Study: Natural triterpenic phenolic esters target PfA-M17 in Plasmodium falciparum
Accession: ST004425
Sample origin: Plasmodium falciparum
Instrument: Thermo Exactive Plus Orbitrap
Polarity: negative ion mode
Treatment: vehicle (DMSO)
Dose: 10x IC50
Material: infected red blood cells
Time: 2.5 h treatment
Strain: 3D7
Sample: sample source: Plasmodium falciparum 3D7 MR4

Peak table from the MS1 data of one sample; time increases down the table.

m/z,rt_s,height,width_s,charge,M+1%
445.306,1251,1.5e6,6,1,26
344.258,1251,1.4e6,4,1,20
389.262,1251,1.3e6,4,-,-
391.272,1251,6.6e5,7,-,-
388.266,1251,5.8e5,4,-,-
510.389,1251,4.9e5,7,-,-
566.451,1251,4.6e5,10,-,-
653.520,1251,4.2e5,8,-,-
284.236,1251,3.9e5,4,-,-
652.535,1251,1.9e6,4,1,39
355.295,1251,1.7e6,17,1,20
404.267,1251,1.0e6,6,-,-
456.343,1251,6.5e5,8,-,-
691.571,1252,7.3e5,4,1,41
412.269,1252,4.1e6,5,1,23
334.238,1252,3.0e6,6,1,21
451.316,1252,1.5e6,29,1,28
788.541,1252,7.4e5,63,-,-
493.363,1252,6.7e5,14,1,27
458.314,1252,4.7e5,9,-,-
391.295,1252,3.7e5,17,-,-
323.269,1253,5.8e5,8,-,-
438.332,1253,4.6e5,7,-,-
453.332,1253,3.3e6,6,1,28
792.573,1253,4.4e5,90,-,-
407.326,1254,3.2e6,8,1,24
433.306,1254,2.2e6,5,1,22
447.306,1254,1.4e6,6,-,-
482.358,1254,8.8e5,8,1,28
422.337,1254,6.7e5,10,1,25
258.206,1254,7.0e5,5,-,-
250.144,1254,4.9e5,5,-,-
263.212,1254,4.8e5,6,-,-
429.331,1255,2.4e6,6,1,24
342.264,1255,2.4e6,6,1,21
443.384,1256,2.2e6,5,1,27
443.303,1256,1.8e6,7,1,28
373.269,1256,9.1e5,5,-,-
421.378,1256,7.6e5,15,1,32
445.290,1256,4.2e5,6,-,-
430.279,1256,3.4e6,5,1,26
377.279,1256,1.6e6,6,1,22
447.334,1256,1.4e6,6,1,29
332.223,1256,8.5e5,6,-,-
634.478,1256,4.2e5,7,-,-
305.211,1256,4.1e5,9,-,-
362.269,1256,3.9e5,7,-,-
839.560,1256,3.9e5,33,-,-
455.384,1257,7.4e5,8,1,32
381.311,1257,5.7e5,20,1,25
435.285,1257,1.3e6,5,1,25
417.287,1257,5.5e5,8,-,-
424.342,1258,1.1e6,7,1,31
461.322,1258,9.4e5,8,1,23
334.285,1258,8.7e5,9,1,25
762.504,1258,8.7e5,67,1,45
262.180,1258,6.9e5,6,-,-
477.368,1258,6.8e5,12,-,-
740.521,1258,6.6e5,74,1,42
363.241,1258,5.5e5,5,-,-
330.219,1258,4.1e5,6,-,-
436.316,1258,4.0e5,14,-,-
810.526,1258,3.9e5,77,1,54
267.195,1258,3.7e5,10,-,-
470.330,1258,3.7e5,17,-,-
343.259,1258,2.0e6,6,1,20
376.261,1258,1.0e6,5,1,21
838.556,1258,7.1e5,61,-,-
429.368,1258,5.6e5,6,-,-
786.525,1258,5.0e5,62,1,48
294.243,1258,4.7e5,7,-,-
459.334,1258,4.2e5,4,-,-
483.378,1259,1.7e6,5,1,27
499.373,1259,1.2e6,6,1,30
512.441,1259,8.3e5,16,1,35
439.352,1260,5.8e5,7,-,-
475.329,1260,5.6e5,5,-,-
390.288,1260,5.4e5,5,-,-
344.279,1261,4.6e5,6,-,-
596.571,1261,4.5e5,8,-,-
568.503,1261,1.1e6,11,1,36
414.332,1261,6.5e5,7,1,22
325.183,1262,2.4e6,8,1,20
441.287,1262,3.8e5,7,-,-
438.357,1262,3.2e6,7,1,28
405.310,1262,8.3e5,8,1,26
343.295,1263,1.3e6,6,1,21
496.374,1263,7.9e5,7,1,30
472.329,1263,4.7e5,7,-,-
436.353,1263,3.9e5,8,-,-
399.357,1264,2.0e6,7,1,25
374.264,1264,6.0e5,5,-,-
448.305,1264,4.6e5,5,-,-
334.239,1265,1.0e6,5,1,14
614.509,1265,9.9e5,4,1,36
353.316,1265,5.0e5,7,-,-
465.331,1265,3.3e6,8,1,30
413.337,1265,2.0e6,6,1,22
568.431,1265,1.2e6,6,1,36
345.254,1265,4.1e5,5,-,-
497.358,1265,3.8e5,35,-,-
625.524,1265,3.7e5,4,-,-
337.285,1266,3.6e6,8,1,25
373.261,1266,1.2e6,7,-,-
387.321,1266,6.0e5,5,-,-
457.363,1266,8.5e5,9,1,27
399.321,1267,2.1e6,7,1,23
367.295,1267,1.5e6,6,1,22
755.660,1267,1.5e6,5,1,46
297.242,1267,6.5e5,6,-,-
475.390,1267,1.8e6,6,1,26
474.394,1268,4.9e5,5,-,-
499.337,1268,4.0e5,7,-,-
384.274,1269,3.4e6,5,1,22
365.279,1269,2.8e6,6,1,23
324.253,1269,5.6e5,7,1,25
281.247,1269,1.2e6,9,1,19
445.319,1269,7.2e5,9,1,27
409.342,1270,9.8e5,12,1,27
263.164,1270,2.7e6,7,1,17
485.358,1270,1.4e6,7,1,29
430.327,1270,5.6e5,7,-,-
444.342,1270,4.2e5,8,-,-
414.285,1271,7.5e5,9,-,-
461.314,1271,4.7e5,6,-,-
430.279,1272,2.2e6,5,1,23
368.327,1272,1.5e6,6,1,23
376.261,1273,1.5e6,5,1,21
443.384,1273,1.4e6,6,1,30
486.389,1273,1.2e6,18,1,28
340.284,1273,7.0e5,5,1,22
391.272,1273,9.0e5,6,1,20
493.326,1273,5.6e5,6,1,33
443.303,1274,1.1e6,5,1,27
384.253,1274,1.0e6,5,1,27
451.353,1274,6.9e5,10,1,29
495.378,1274,5.5e5,7,1,29
634.478,1274,3.7e5,5,-,-
408.330,1274,8.2e5,6,-,-
399.358,1275,1.3e6,5,1,23
393.311,1275,9.7e5,9,1,26
272.222,1276,3.3e6,5,1,16
334.239,1276,5.5e5,6,-,-
356.243,1276,3.6e5,6,-,-
368.279,1277,7.8e5,12,1,23
470.358,1277,6.7e5,7,1,25
447.334,1277,5.4e5,17,1,25
319.227,1278,3.3e6,7,1,22
411.358,1278,2.0e6,7,1,27
371.326,1278,3.9e5,7,-,-
465.332,1278,3.4e6,5,1,27
399.285,1278,1.8e6,6,1,24
431.311,1278,1.6e6,5,1,23
453.368,1278,1.5e6,10,1,30
290.211,1278,5.5e5,5,-,-
403.316,1278,4.0e5,34,-,-
407.267,1278,4.0e5,5,-,-
428.319,1278,3.8e5,10,-,-
469.399,1278,3.8e5,19,1,25
425.301,1279,2.7e6,6,1,26
469.436,1279,1.9e6,8,1,30
404.304,1279,1.5e6,5,-,-
342.264,1279,5.1e5,6,-,-
406.301,1279,4.4e5,5,1,29
290.175,1279,5.8e5,5,1,19
674.180,1280,2.2e6,10,1,43
646.186,1280,6.9e5,8,1,40
485.430,1280,4.2e5,6,-,-
407.327,1281,3.1e6,6,-,-
526.457,1281,2.3e6,19,1,33
474.394,1281,1.5e6,6,-,-
632.170,1281,9.4e5,8,1,35
519.397,1281,7.4e5,7,1,31
439.352,1281,6.5e5,6,1,28
306.243,1281,5.7e5,6,1,20
518.401,1281,3.8e5,6,-,-
339.198,1282,8.8e5,10,1,21
827.754,1282,7.8e5,5,1,51
837.701,1282,5.9e5,5,1,55
423.321,1282,3.4e6,7,1,28
412.317,1282,9.8e5,5,1,21
415.352,1283,5.3e5,16,1,26
373.261,1283,4.4e5,7,-,-
495.342,1283,1.6e6,5,1,30
481.399,1284,1.8e6,7,1,30
507.378,1284,4.3e5,7,1,25
769.675,1284,2.8e6,5,1,52
401.337,1284,1.3e6,6,1,23
378.336,1284,7.7e5,7,1,24
346.239,1285,1.5e6,5,1,13
299.269,1285,4.3e5,8,-,-
400.324,1286,4.6e5,7,-,-
640.524,1286,3.9e6,4,1,40
471.378,1286,2.2e6,11,1,29
339.300,1286,9.5e5,7,1,21
497.394,1286,4.3e5,6,-,-
356.294,1286,4.0e5,6,-,-
582.446,1287,3.6e6,6,1,34
473.321,1287,9.8e5,4,1,23
445.326,1287,8.3e5,6,1,24
297.253,1287,6.6e5,5,-,-
418.290,1287,6.6e5,6,-,-
397.342,1287,6.6e5,6,1,24
459.342,1287,5.3e5,6,-,-
529.383,1287,5.2e5,6,1,29
515.404,1287,5.0e5,6,1,29
711.597,1287,4.7e5,3,1,39
405.311,1287,4.5e5,12,1,27
710.566,1287,3.8e5,4,1,40
481.363,1287,8.1e5,13,1,30
349.248,1287,3.6e5,7,-,-
415.305,1288,7.3e5,3,-,-
286.237,1289,1.1e6,6,1,17
423.358,1290,5.8e5,5,1,26
851.753,1291,4.6e5,5,1,61
459.334,1291,3.6e5,5,-,-
855.784,1291,4.1e6,4,1,54
488.410,1291,3.7e6,5,-,-
532.416,1291,7.9e5,6,-,-
503.421,1291,7.4e5,5,1,28
509.391,1291,3.7e5,6,-,-
533.412,1292,1.4e6,6,1,29
441.404,1292,4.1e5,5,1,33
654.539,1292,4.1e5,6,1,30
460.353,1292,3.8e5,7,1,34
337.285,1292,1.4e6,6,1,21
370.258,1293,4.2e5,6,-,-
373.269,1294,7.7e5,5,1,20
266.211,1294,5.9e5,7,1,16
272.222,1295,1.1e6,5,1,16
338.269,1295,9.5e5,6,1,19
379.295,1295,6.3e5,7,1,25
357.311,1297,2.3e6,6,1,20
468.379,1297,1.1e6,7,1,28
417.332,1297,9.5e5,6,1,25
459.306,1297,3.7e5,6,-,-
408.359,1297,3.7e5,7,1,27
474.394,1297,1.0e6,5,-,-
519.397,1297,6.9e5,5,1,26
827.754,1297,5.4e5,3,1,47
442.363,1297,5.0e5,6,1,26
384.253,1298,9.1e5,5,1,28
435.321,1298,6.6e5,6,1,30
428.311,1299,2.6e6,6,1,24
455.420,1299,1.1e6,5,1,30
423.358,1299,8.5e5,5,1,26
462.369,1299,3.9e5,6,1,26
324.253,1299,1.8e6,5,1,20
528.473,1299,5.3e5,6,1,32
459.334,1299,4.8e5,5,1,27
397.342,1300,8.0e5,6,1,28
498.389,1301,3.8e5,6,1,32
457.400,1301,8.1e5,9,1,28
427.316,1302,4.8e5,11,-,-
385.342,1303,2.0e6,6,1,22
334.238,1303,1.4e6,6,1,21
481.399,1304,1.9e6,7,1,30
382.295,1304,5.9e5,7,1,21
343.295,1304,4.3e5,7,1,20
359.290,1305,2.7e6,15,1,20
299.269,1305,1.5e6,15,1,17
432.383,1305,1.2e6,10,1,31
385.306,1305,1.0e6,6,1,22
395.363,1305,4.6e5,7,1,26
426.333,1305,3.8e5,7,1,24
484.374,1305,9.0e5,6,1,30
521.394,1306,1.3e6,6,1,31
537.389,1306,3.8e5,7,1,29
378.336,1307,2.1e6,6,1,27
469.399,1307,8.0e5,5,1,31
466.388,1307,4.4e5,6,1,26
406.342,1308,1.1e6,9,1,26
434.289,1309,4.7e5,7,1,29
485.358,1309,1.8e6,6,1,28
354.264,1309,7.8e5,6,1,21
455.347,1310,8.7e5,7,1,25
484.410,1310,3.9e5,7,1,31
427.371,1311,4.4e5,6,-,-
317.211,1311,7.7e5,11,1,22
445.326,1311,5.6e5,8,1,24
415.353,1312,2.7e6,8,1,25
498.353,1312,5.4e5,7,1,28
488.410,1313,4.0e6,6,-,-
483.378,1313,1.3e6,6,1,31
532.416,1313,7.6e5,7,-,-
503.421,1313,6.9e5,5,1,28
428.378,1313,6.0e5,5,-,-
509.391,1313,3.7e5,6,-,-
533.412,1313,1.5e6,7,1,28
765.680,1313,1.5e6,4,1,47
654.540,1314,4.6e5,7,1,39
783.691,1315,1.7e6,5,1,49
391.272,1315,2.0e6,5,1,22
400.305,1316,2.5e6,6,1,25
449.337,1316,1.0e6,6,1,27
385.342,1316,6.7e5,9,1,24
443.347,1316,4.4e5,8,1,25
582.446,1316,4.3e5,7,1,33
455.420,1317,5.1e5,6,1,28
429.331,1317,5.7e5,7,1,22
427.317,1317,3.8e5,6,1,26
568.503,1318,7.7e5,13,1,36
370.258,1318,7.6e5,5,1,23
497.394,1319,6.8e5,7,1,30
318.242,1319,4.0e5,5,1,21
373.306,1319,5.0e5,6,1,22
444.343,1319,4.2e5,6,1,19
466.363,1320,9.0e5,6,1,27
386.269,1320,4.7e5,6,1,27
411.321,1322,3.4e6,6,1,26
441.405,1322,3.8e5,13,1,28
526.457,1323,7.8e5,6,1,34
413.337,1323,4.5e5,9,1,25
469.399,1323,3.7e5,7,1,30
337.285,1324,1.3e6,6,1,19
436.389,1324,3.8e5,7,1,32
396.347,1324,8.4e5,15,1,28
482.394,1325,4.6e5,7,1,29
387.322,1326,7.1e5,19,-,-
299.200,1326,3.7e5,5,1,22
455.384,1326,1.7e6,28,1,29
326.269,1327,6.9e5,6,1,20
469.436,1327,8.4e5,5,1,28
468.332,1331,5.5e5,7,1,30
357.311,1331,9.7e5,10,1,22
341.280,1331,4.0e5,6,1,20
372.253,1333,8.6e5,5,1,23
554.488,1333,5.7e5,6,1,37
448.305,1335,2.4e6,5,1,27
471.379,1335,2.1e6,7,1,28
388.285,1335,4.6e5,6,1,25
339.300,1335,8.8e5,8,1,24
345.275,1337,3.5e6,6,1,21
489.276,1338,3.9e5,5,1,32
327.301,1340,4.2e5,7,1,21
447.334,1341,9.8e5,8,1,25
492.404,1341,4.7e5,7,1,28
638.509,1341,3.7e5,8,1,34
466.363,1342,6.3e5,6,1,28
469.363,1342,2.2e6,6,1,28
400.305,1342,1.6e6,6,1,23
283.238,1342,6.2e5,7,1,16
469.399,1342,5.0e5,6,1,29
253.216,1344,5.0e5,6,1,19
526.457,1344,3.0e6,8,1,33
542.452,1344,4.8e5,6,1,32
401.337,1345,5.0e5,7,1,24
323.269,1346,1.1e6,8,1,20
